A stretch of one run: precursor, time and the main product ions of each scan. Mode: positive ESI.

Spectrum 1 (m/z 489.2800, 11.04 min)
mz,intensity
123.0829,7
255.0563,8
299.1915,7
317.1521,12
357.1628,8
359.2411,16
377.1114,15
401.2824,18
412.2843,7
415.3395,8
429.2126,23
431.2611,18
443.2391,12
453.3619,12
454.2904,11
471.3577,100
472.3140,55
480.7276,77

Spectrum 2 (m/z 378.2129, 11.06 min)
mz,intensity
95.1319,14
97.0741,24
98.9987,46
101.0971,28
113.1153,36
115.1401,24
123.0514,34
141.0014,29
142.1495,13
155.1789,8
157.0757,43
248.2182,23
318.1428,20
334.7990,8
342.3781,11
343.2132,12
360.2140,100
361.1815,65

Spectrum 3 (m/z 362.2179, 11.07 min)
mz,intensity
97.0858,15
99.0628,16
111.0700,8
113.1122,15
115.1003,7
123.0093,12
141.1062,5
157.1115,11
181.2242,6
232.1407,5
285.1107,4
299.1726,7
302.2846,5
316.0654,5
326.2637,6
327.1441,6
344.1631,30
345.1637,100

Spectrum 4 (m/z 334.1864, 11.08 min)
mz,intensity
99.0421,15
101.1347,33
109.1342,11
111.0919,20
113.1473,32
115.0402,34
123.0890,17
131.1328,12
149.0244,28
157.1241,35
167.1127,14
169.1675,21
171.0333,35
274.0775,14
276.3393,10
299.1434,23
316.2021,96
317.1648,100

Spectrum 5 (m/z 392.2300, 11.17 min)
mz,intensity
97.1306,10
99.1133,26
114.1428,19
115.1068,15
149.0621,86
150.1265,43
157.1267,16
167.0816,20
261.0181,26
262.1599,25
279.0793,54
280.2129,79
332.1999,20
333.3914,9
334.2198,10
357.1862,19
374.3887,68
375.2231,100

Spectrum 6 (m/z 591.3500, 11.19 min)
mz,intensity
328.9448,10
401.2954,7
405.2550,8
447.2483,7
459.3289,8
461.2476,29
475.3919,7
503.3604,13
517.2455,12
529.5157,9
531.2244,34
533.3389,29
545.4560,9
547.1675,11
555.4486,7
556.3947,14
573.3036,100
574.3958,61

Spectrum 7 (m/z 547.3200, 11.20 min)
mz,intensity
285.1206,6
361.2815,5
417.3381,23
453.2875,5
459.2707,8
470.3838,5
473.2790,7
485.3867,7
487.3816,20
489.3107,14
501.4037,6
503.1414,12
511.4330,9
512.2420,18
528.6310,9
529.4227,100
530.3226,48
538.9792,6

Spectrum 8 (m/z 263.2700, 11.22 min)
mz,intensity
123.1529,2
132.1264,100
146.1669,2
151.0665,1
167.2109,2
189.1476,1
203.0937,3
205.1231,2
217.2729,3
221.1306,2
227.1112,1
235.2295,1
245.1623,23
246.1399,2

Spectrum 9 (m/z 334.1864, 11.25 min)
mz,intensity
97.1309,28
99.1223,26
101.0208,30
109.1045,17
113.0912,27
115.1471,22
123.1391,14
141.1282,16
149.1204,24
157.1861,21
167.0733,19
169.1492,20
171.1181,23
204.0844,11
274.2811,12
299.1757,27
316.1838,56
317.1684,100

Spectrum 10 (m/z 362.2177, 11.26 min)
mz,intensity
99.0467,17
101.1294,10
111.0697,6
113.0600,16
115.0472,6
123.0964,15
139.0854,4
141.0591,4
151.0495,4
157.0414,20
181.0782,4
215.2367,6
232.1513,5
285.1414,5
326.7164,6
327.3387,6
344.2715,28
345.1551,100

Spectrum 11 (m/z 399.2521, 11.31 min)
mz,intensity
98.9840,9
101.0960,12
109.1010,2
111.0443,3
123.0419,5
125.0001,4
143.0107,18
181.0846,3
183.0624,2
195.0995,2
199.0733,100
225.0903,2
243.0991,4
267.1206,5
296.2965,3
299.1622,19
353.3204,5
381.3156,6

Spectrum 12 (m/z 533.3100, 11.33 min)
mz,intensity
343.2352,8
363.3652,8
401.2922,9
403.2372,28
433.3221,11
445.3381,15
457.3550,8
459.3885,11
473.2904,31
475.1920,25
487.4728,13
489.3826,9
497.3423,10
498.2166,20
515.4116,100
516.3978,52
521.9339,13
524.8445,66

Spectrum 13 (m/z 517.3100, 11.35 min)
mz,intensity
255.1936,15
271.1045,9
313.2545,7
327.2635,8
385.2666,9
387.2664,22
403.1269,8
413.1931,7
429.2285,11
443.2277,17
457.3236,23
459.1519,27
471.2089,7
473.1735,9
481.4142,15
482.2577,15
499.3008,100
500.2830,49

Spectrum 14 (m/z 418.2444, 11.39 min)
mz,intensity
123.1189,7
127.0805,15
191.1578,10
195.1652,13
275.0525,9
293.0800,7
305.2592,6
319.1846,6
331.2401,12
359.1623,21
361.1364,14
363.2366,23
373.2274,13
375.2041,9
383.3156,10
384.2298,9
401.2450,100
402.1524,43

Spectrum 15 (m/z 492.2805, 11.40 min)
mz,intensity
109.1245,10
111.1158,14
113.1248,20
123.0279,23
140.9993,11
157.0587,21
243.1219,10
362.1149,53
432.1772,40
433.2402,13
439.2638,12
446.4513,16
447.4420,12
457.2930,29
473.4957,34
474.3609,88
475.2401,100
483.6779,26

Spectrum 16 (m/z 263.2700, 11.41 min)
mz,intensity
132.1082,100
146.1788,3
167.1834,1
203.2098,2
205.1055,3
217.1488,3
221.2325,2
227.1982,2
235.2977,1
245.1770,23

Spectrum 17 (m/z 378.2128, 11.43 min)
mz,intensity
85.1169,16
95.1111,17
99.0465,73
101.1161,23
111.1329,30
113.0982,39
115.0517,55
123.0972,39
139.0248,15
141.0272,32
155.1872,13
157.0589,40
248.1970,27
334.0988,13
342.2407,13
343.1832,31
360.1959,100
361.1616,100

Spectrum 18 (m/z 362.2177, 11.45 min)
mz,intensity
97.0200,12
99.0232,18
111.1345,5
113.0541,14
115.1110,5
123.1523,8
141.1828,8
157.1384,8
181.1228,4
215.1553,5
232.2194,6
295.3351,6
302.3264,10
305.2038,4
327.2017,10
343.2504,4
344.2271,31
345.1473,100

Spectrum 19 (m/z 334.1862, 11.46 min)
mz,intensity
99.0984,18
101.0828,28
109.0267,18
113.1389,21
115.0516,21
123.0998,17
131.1301,12
149.0005,19
155.1449,11
157.1098,23
167.1306,13
169.1268,36
171.1413,33
271.1377,19
274.2074,12
299.0743,30
316.2109,58
317.2326,100

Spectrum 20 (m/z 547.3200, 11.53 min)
mz,intensity
289.1557,6
341.1598,7
359.2360,5
417.2765,22
453.2786,5
459.2155,14
471.2186,6
486.8235,8
487.4481,16
488.5126,6
489.3489,16
501.3423,7
503.3127,13
511.4261,9
512.4180,12
529.3309,100
530.3040,45
538.5106,6

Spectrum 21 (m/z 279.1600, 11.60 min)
mz,intensity
139.1303,3
149.1224,24
163.1581,3
165.2053,4
167.0500,77
177.1708,3
191.1642,7
201.2029,5
203.2506,4
205.1020,10
219.1077,13
221.0917,13
233.2079,13
235.2916,4
237.1339,6
243.1389,17
251.2015,4
261.1575,100

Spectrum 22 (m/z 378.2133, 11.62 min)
mz,intensity
97.0754,32
98.9949,77
101.1353,34
109.0611,14
113.1186,32
115.1351,52
127.1508,14
139.0695,17
141.0292,31
155.1483,17
157.0069,44
159.1147,14
248.1296,36
318.0925,19
342.4151,16
343.2614,34
360.1895,100
361.2147,99

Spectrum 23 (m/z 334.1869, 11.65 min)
mz,intensity
97.0442,25
101.1031,21
111.0048,15
113.0659,20
115.0512,18
149.1484,15
155.1386,13
157.1467,12
167.1891,15
169.1183,24
171.1526,19
204.0770,19
215.1945,13
274.2057,14
292.1443,12
299.1148,14
316.2593,76
317.1260,100

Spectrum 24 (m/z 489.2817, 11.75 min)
mz,intensity
92.0932,5
123.0419,9
126.1641,5
133.0867,11
137.0565,9
157.1300,5
189.1283,5
204.9813,63
222.9918,31
229.7754,5
262.9731,5
291.1277,14
292.0006,6
317.1069,100
335.1172,96
365.1127,7
376.7589,6

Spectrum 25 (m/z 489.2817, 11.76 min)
mz,intensity
123.0395,8
211.1131,11
317.0481,60
335.1096,18
359.0927,17
377.0880,91
389.3508,10
401.2583,20
429.3759,24
431.3316,21
443.3439,7
445.3535,10
453.3177,14
454.3036,19
470.8016,25
471.4211,100
472.3195,66
480.7856,67

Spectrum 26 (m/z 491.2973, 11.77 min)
mz,intensity
111.1206,10
113.1391,24
123.1588,20
141.0815,11
157.1248,21
171.1975,10
213.1649,10
248.1539,11
362.3251,49
415.3943,10
432.2510,42
434.3297,18
456.6591,14
457.3388,34
473.4797,38
474.4552,86
475.2892,100
483.5025,16

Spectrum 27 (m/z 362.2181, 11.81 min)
mz,intensity
97.0712,11
99.0871,23
109.1192,4
111.1332,4
113.0818,10
115.1151,19
123.1521,9
157.0526,13
169.1486,5
215.2340,7
285.2785,4
299.1770,8
302.2961,6
303.1107,8
317.1871,8
327.2419,8
344.2932,30
345.2392,100

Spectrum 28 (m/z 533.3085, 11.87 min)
mz,intensity
343.2343,8
403.2378,24
419.4472,8
433.4307,7
445.3947,19
457.4263,7
459.3413,9
471.5742,9
473.1770,28
475.2386,26
487.1891,12
489.3760,12
497.3211,14
498.3098,18
514.7284,16
515.4691,100
516.3605,29
524.9155,62

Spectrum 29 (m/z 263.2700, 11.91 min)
mz,intensity
123.1492,2
132.1401,100
146.1653,3
151.1125,1
167.1879,1
175.1059,1
203.0943,2
205.1396,2
217.2637,2
221.1915,2
227.0964,1
235.1507,2
245.1916,20
246.1653,1

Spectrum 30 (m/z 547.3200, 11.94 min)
mz,intensity
361.1699,7
373.2294,7
415.1100,7
417.2472,25
447.2724,8
459.3857,18
471.3284,7
473.3849,8
485.3374,10
487.2217,31
489.3314,24
501.2375,9
511.2415,9
512.2513,18
528.7354,29
529.4050,100
530.2901,62
538.2675,9

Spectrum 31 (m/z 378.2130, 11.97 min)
mz,intensity
97.1255,59
99.0642,89
101.1259,29
109.1279,23
111.1354,28
113.1233,43
115.0487,75
123.0982,54
137.0641,17
141.1392,32
157.0425,64
248.1747,43
318.1963,27
327.1392,19
332.1823,19
342.0822,22
360.2323,100
361.2200,99

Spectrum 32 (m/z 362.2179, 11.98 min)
mz,intensity
97.0565,15
101.1262,9
111.0866,10
113.0967,19
115.1220,5
123.1671,7
132.1063,7
137.0952,8
157.0110,16
181.1813,6
232.2541,6
285.1719,6
302.2417,10
303.2341,8
304.2623,7
327.2189,9
344.3416,44
345.2058,100

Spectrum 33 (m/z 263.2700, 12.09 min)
mz,intensity
123.1594,2
132.1377,100
135.1555,1
151.1384,1
167.2161,1
203.2312,2
205.1670,3
217.2355,3
221.1094,1
227.1806,2
235.2028,1
245.1988,22
246.3041,1

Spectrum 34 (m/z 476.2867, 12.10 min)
mz,intensity
249.2299,6
323.2880,6
347.2867,10
363.1934,6
377.2227,7
389.3408,7
415.4855,12
417.3551,24
419.2512,17
421.3472,5
431.3979,8
432.8637,6
441.4547,10
442.3200,13
458.3270,12
459.3653,100
460.2870,68
468.4943,6

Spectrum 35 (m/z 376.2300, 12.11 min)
mz,intensity
97.1359,11
99.0268,35
111.0507,7
113.1194,9
123.0594,7
125.1246,5
151.1777,5
157.0305,43
169.1452,9
215.2420,6
257.2620,4
299.2633,7
301.1906,5
316.2434,12
341.2394,44
357.3060,4
358.2718,30
359.1736,100

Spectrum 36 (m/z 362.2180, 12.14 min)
mz,intensity
95.1029,6
97.0854,19
99.0157,27
101.1240,15
113.0948,17
115.1320,12
157.0476,20
191.1936,5
215.1365,9
232.1773,9
285.2014,7
299.2537,5
302.1427,7
317.3169,7
320.1131,5
327.2172,13
344.2922,33
345.1526,100

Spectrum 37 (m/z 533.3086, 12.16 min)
mz,intensity
343.2428,10
361.3494,7
403.2236,23
419.2494,10
433.3941,6
445.2482,14
457.2588,12
471.4384,6
473.2480,32
475.2774,23
487.5047,7
489.1327,14
497.2711,11
498.3383,15
515.3284,100
516.2958,38
522.0710,9
524.9432,72

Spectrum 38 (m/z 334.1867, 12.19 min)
mz,intensity
95.0796,10
101.1384,19
109.0896,13
115.1309,21
123.1164,8
141.1422,15
149.0650,8
157.1624,18
167.2050,12
169.1626,22
171.1585,27
215.1240,7
274.2277,14
276.2928,11
299.1104,14
316.3486,59
317.1783,100
325.8652,10

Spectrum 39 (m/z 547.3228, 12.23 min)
mz,intensity
343.2510,6
357.2867,8
415.3471,6
417.2643,25
459.1198,18
473.3671,8
485.4401,8
486.8354,6
487.4564,17
489.4036,21
501.3503,8
503.1956,13
511.2749,10
512.4071,12
528.7238,18
529.4710,100
530.3590,63
538.5952,10

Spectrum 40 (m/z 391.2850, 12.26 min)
mz,intensity
71.0741,15
97.0564,6
99.1109,6
113.0817,41
114.1223,19
149.0093,100
150.0093,52
157.1406,6
167.0686,22
167.9982,7
261.2121,9
262.1526,18
279.0731,45
280.1191,71
356.3715,5
357.1659,10
374.2542,24
375.2022,39

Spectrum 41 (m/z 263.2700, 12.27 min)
mz,intensity
123.1132,1
132.1423,100
135.0482,1
146.1339,2
167.1889,1
203.0861,2
205.1265,2
217.2502,2
221.0944,2
227.1773,2
245.1678,21
246.1436,2

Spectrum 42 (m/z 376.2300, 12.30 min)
mz,intensity
97.1122,10
99.0530,36
101.0843,5
113.1148,10
115.1264,6
123.1612,8
125.1379,5
141.0598,6
157.0518,50
169.2113,6
215.1308,5
246.2354,5
299.1536,8
313.2315,5
316.3288,11
341.1092,40
358.3857,39
359.2220,100

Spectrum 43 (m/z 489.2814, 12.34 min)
mz,intensity
269.1851,8
283.2481,6
317.0689,27
335.1202,7
359.2814,8
377.1663,35
401.2888,14
413.2136,6
429.3257,12
431.2497,10
443.3438,8
445.1673,8
453.3606,8
470.6789,10
471.4084,100
472.3313,42
480.9086,53
483.2634,6

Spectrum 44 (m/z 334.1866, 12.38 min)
mz,intensity
97.1079,28
99.1097,22
101.0962,20
113.1317,19
115.0950,16
123.0866,10
149.0994,16
157.1318,9
167.1561,8
169.1425,33
171.1816,18
215.2267,9
257.1706,8
259.2075,8
274.2485,16
276.2005,11
316.1976,78
317.1757,100

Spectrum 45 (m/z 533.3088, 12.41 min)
mz,intensity
255.2222,9
347.2847,8
403.2652,22
419.3676,8
445.2129,20
457.3504,14
459.4452,8
473.2494,43
474.0928,10
475.3071,27
487.4813,7
489.4146,12
497.3146,18
498.2259,17
515.4496,100
516.3846,53
521.9940,9
524.9071,75

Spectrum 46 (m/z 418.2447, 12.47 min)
mz,intensity
123.1352,7
127.0997,13
233.1815,6
275.1952,19
293.1755,6
307.1667,7
319.3506,8
331.2184,9
357.3139,5
359.3072,16
361.0867,12
363.1053,14
373.2688,11
375.2120,7
383.3165,10
384.2393,8
401.2625,100
402.1929,25

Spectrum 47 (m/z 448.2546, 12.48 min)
mz,intensity
97.1186,14
109.0553,11
113.0666,14
115.1099,12
123.1564,10
141.0875,21
157.1093,14
169.0691,27
204.2424,10
289.3016,10
290.2517,23
318.2438,32
371.2654,9
388.0571,14
403.2598,14
413.2196,35
430.3390,52
431.1942,100

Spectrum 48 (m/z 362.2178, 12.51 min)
mz,intensity
95.0675,4
99.0370,18
101.1018,10
109.1402,4
111.0466,7
113.0859,11
115.0053,11
123.1488,7
139.1266,5
141.1676,4
157.1643,18
163.0969,5
215.1613,6
295.2091,4
302.1765,4
327.2709,11
344.3472,25
345.1342,100

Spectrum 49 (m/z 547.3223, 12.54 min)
mz,intensity
379.2105,5
415.2520,6
417.1927,23
443.3365,5
447.1595,6
459.2151,11
471.3414,8
473.2928,5
485.3829,9
487.2362,22
489.3217,11
501.5135,5
503.3865,5
511.2392,9
512.2455,11
529.3218,100
530.3361,43
538.3406,12

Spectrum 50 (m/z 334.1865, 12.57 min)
mz,intensity
97.1146,37
99.0894,25
101.1033,27
109.1087,24
113.0305,22
115.1370,15
131.1258,11
141.1324,13
149.0603,23
157.0954,20
167.0669,15
169.0598,27
171.1343,32
215.1736,17
274.2566,17
299.1823,15
316.2419,80
317.1167,100

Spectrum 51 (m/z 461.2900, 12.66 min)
mz,intensity
99.0747,10
155.1451,9
255.1833,9
269.2241,10
289.1725,18
307.2055,10
373.2862,15
387.3223,11
401.2989,21
403.3488,9
405.1245,16
415.3442,10
416.4702,9
425.3408,13
426.2736,9
443.3372,100
444.2317,55
452.7609,15

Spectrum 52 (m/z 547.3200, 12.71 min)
mz,intensity
245.0616,5
357.2720,5
417.3306,21
443.3924,5
447.3489,6
459.3756,16
471.3143,6
473.3363,6
485.3937,7
487.3542,19
489.3611,18
501.3487,6
503.4322,7
511.5599,8
512.3713,9
529.3773,100
530.4224,43
538.4763,10

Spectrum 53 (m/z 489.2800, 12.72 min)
mz,intensity
123.0971,8
317.1346,21
359.2126,9
377.1738,21
401.3074,11
413.3336,7
415.2322,7
429.1230,16
431.4041,10
433.3334,8
443.3748,7
445.2495,13
453.3405,11
454.2736,12
470.4233,8
471.4038,100
472.3648,47
480.7756,66

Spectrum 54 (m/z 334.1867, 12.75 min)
mz,intensity
97.1171,30
109.0632,19
111.1500,13
113.0711,23
123.0972,11
125.0953,10
127.0928,10
139.0650,12
149.0852,16
157.1076,23
167.1453,21
169.1236,22
171.1393,26
215.1670,22
257.2708,12
299.2369,11
316.1461,54
317.1419,100

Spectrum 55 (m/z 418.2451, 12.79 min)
mz,intensity
85.0906,13
163.0508,7
275.1481,44
289.2114,9
293.1126,41
305.2321,7
319.1636,9
331.2835,15
359.1484,16
361.1131,10
363.1664,22
373.3540,9
375.3654,11
377.2929,9
383.2014,19
401.2947,100
402.1582,51
410.8416,7

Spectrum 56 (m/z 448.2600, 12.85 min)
mz,intensity
97.1232,12
99.0273,16
109.0827,14
111.1389,9
112.9679,9
123.1239,13
142.1125,10
157.0465,12
168.9812,32
290.2281,24
318.2387,27
381.2738,10
388.1979,9
403.3134,19
413.2245,40
429.4344,10
430.4331,42
431.2973,100

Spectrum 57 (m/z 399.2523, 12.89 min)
mz,intensity
98.9841,9
101.0961,12
111.0442,4
123.0418,6
124.9999,5
143.0106,21
181.0840,3
183.0635,2
195.1001,3
199.0733,100
209.0789,3
213.0550,3
243.0998,4
267.1206,7
296.2956,3
299.1624,22
353.3216,3
381.3157,6

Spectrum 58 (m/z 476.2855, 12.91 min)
mz,intensity
123.1449,8
323.2635,5
347.2434,9
377.3736,5
389.3126,7
415.3616,7
417.3163,22
418.4654,5
419.2550,13
421.3382,7
431.3961,5
433.3069,9
441.2795,16
442.3083,8
458.4515,11
459.3480,100
460.2852,56
468.9252,6

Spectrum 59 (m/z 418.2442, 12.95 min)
mz,intensity
91.0006,5
123.0810,8
123.1163,6
149.0233,54
158.9492,5
161.1358,5
174.9806,5
220.2642,5
264.1823,5
300.7857,5
334.8334,4
342.0536,5
360.8396,100
399.0290,4

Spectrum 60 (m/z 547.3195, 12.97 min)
mz,intensity
405.3210,7
417.2943,30
433.3603,9
447.1893,9
459.3783,17
471.3661,10
485.4796,8
487.3698,26
488.4910,7
489.3542,19
501.5038,8
503.3840,10
511.4149,12
512.3914,12
528.8651,33
529.4762,100
530.3391,77
538.5994,13

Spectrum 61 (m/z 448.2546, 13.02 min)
mz,intensity
97.0944,12
99.1331,15
109.0997,10
112.9785,11
115.0167,13
123.1538,18
125.0126,10
141.1373,25
157.0800,16
169.0543,31
289.2927,13
290.2375,19
308.1838,12
318.2612,39
371.1985,11
413.0450,29
430.4393,45
431.2114,100

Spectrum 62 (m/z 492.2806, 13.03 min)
mz,intensity
111.1327,17
113.0889,15
123.1237,30
131.0532,10
155.1107,11
157.1249,13
248.2281,17
362.2310,54
425.3490,12
431.4831,10
432.3257,39
433.2432,12
441.2624,16
447.3495,18
457.3313,37
474.4400,100
475.3551,100
484.0991,13

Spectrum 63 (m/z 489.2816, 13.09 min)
mz,intensity
317.0675,27
332.2145,6
357.2705,10
359.2038,10
377.1447,30
389.2170,8
401.3075,18
413.1693,8
429.1577,21
431.3102,25
433.3014,7
443.4383,6
445.2595,8
453.3637,15
454.3223,13
471.3326,100
472.3351,50
480.8180,81

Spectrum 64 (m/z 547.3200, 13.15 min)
mz,intensity
309.2285,5
327.3087,5
417.2151,20
447.2791,5
459.2018,11
471.3403,7
473.2434,9
485.3727,5
487.2543,14
489.3984,12
501.4575,9
503.1575,11
511.3313,6
512.4075,12
529.3531,100
530.4062,52
538.3729,6
538.9958,5

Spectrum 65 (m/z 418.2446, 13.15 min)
mz,intensity
123.0809,7
149.0235,100
343.0136,5
345.2214,5
360.8397,56
398.6546,6

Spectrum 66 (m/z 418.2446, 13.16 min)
mz,intensity
85.1035,25
127.1191,88
149.0377,9
261.2630,6
275.1822,100
279.2497,6
289.2053,6
293.1317,46
331.4060,5
359.2024,13
361.3730,5
363.2170,13
373.3378,5
375.2303,5
383.3196,8
391.3081,5
401.2904,58
402.2327,17

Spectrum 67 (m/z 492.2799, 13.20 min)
mz,intensity
113.1081,11
123.1292,16
139.0687,9
141.1490,7
155.1597,8
157.1572,15
248.2213,10
362.2462,36
404.3882,7
432.3475,27
433.3058,10
434.3790,13
456.4508,12
457.2928,38
473.4699,17
474.4428,100
475.2902,63
483.6503,13

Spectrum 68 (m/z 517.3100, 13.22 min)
mz,intensity
253.1562,12
255.1268,12
271.2104,11
327.1602,14
329.1747,12
385.3052,13
387.2642,38
417.2981,11
429.3396,29
443.3287,20
457.2124,33
459.2497,33
473.3196,15
481.3502,19
482.3040,22
498.7591,28
499.3633,100
500.3646,75

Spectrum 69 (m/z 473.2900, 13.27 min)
mz,intensity
253.1382,10
255.1671,9
267.1402,12
283.1938,9
341.2581,12
343.2608,21
385.3018,15
399.3535,13
413.3693,25
415.3056,18
417.2488,84
427.3647,14
429.3934,10
437.3116,14
438.2300,17
454.2929,11
455.3734,100
456.3275,57

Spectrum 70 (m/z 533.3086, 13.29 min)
mz,intensity
303.0605,8
401.1475,8
403.2167,26
419.3188,6
433.3609,9
445.4279,17
457.3654,8
459.3715,11
471.4521,7
473.2633,29
475.3734,22
489.3835,7
497.4095,15
498.3493,17
514.5877,12
515.4622,100
516.3668,40
524.8808,64

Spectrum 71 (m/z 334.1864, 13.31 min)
mz,intensity
97.1040,39
101.1409,23
109.0924,14
111.1204,16
113.0905,22
115.0552,22
131.1401,13
149.1596,15
157.1232,17
167.1857,15
169.1384,25
171.1519,32
215.2267,18
274.1597,16
276.1755,13
299.2091,15
316.2177,60
317.1425,100

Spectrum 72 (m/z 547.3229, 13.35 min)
mz,intensity
401.2907,7
417.2506,23
459.4068,17
470.3477,7
471.3390,8
473.3697,10
485.4161,9
486.8033,9
487.4391,25
489.3091,19
501.4624,10
503.3029,14
511.6143,11
512.4587,12
528.5869,17
529.4517,100
530.3536,65
538.2774,10

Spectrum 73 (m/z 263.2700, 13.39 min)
mz,intensity
132.0962,100
146.0860,3
151.1605,1
175.1250,1
203.1159,2
205.0651,1
217.1244,2
221.1807,1
227.1334,2
235.0954,1
245.1696,20
246.1911,1

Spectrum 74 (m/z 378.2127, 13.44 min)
mz,intensity
97.0789,25
99.0822,26
101.1122,13
111.1398,22
113.1411,20
115.1059,32
137.1536,7
141.0999,13
157.0556,18
179.0936,8
248.2058,11
311.3333,7
320.1256,7
327.1514,8
343.2399,12
360.1564,43
361.2838,48
378.2076,100

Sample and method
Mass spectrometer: LTQ Velos ETD
Method: LC-MS/MS lipidomics, positive mode
Run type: blank
Project: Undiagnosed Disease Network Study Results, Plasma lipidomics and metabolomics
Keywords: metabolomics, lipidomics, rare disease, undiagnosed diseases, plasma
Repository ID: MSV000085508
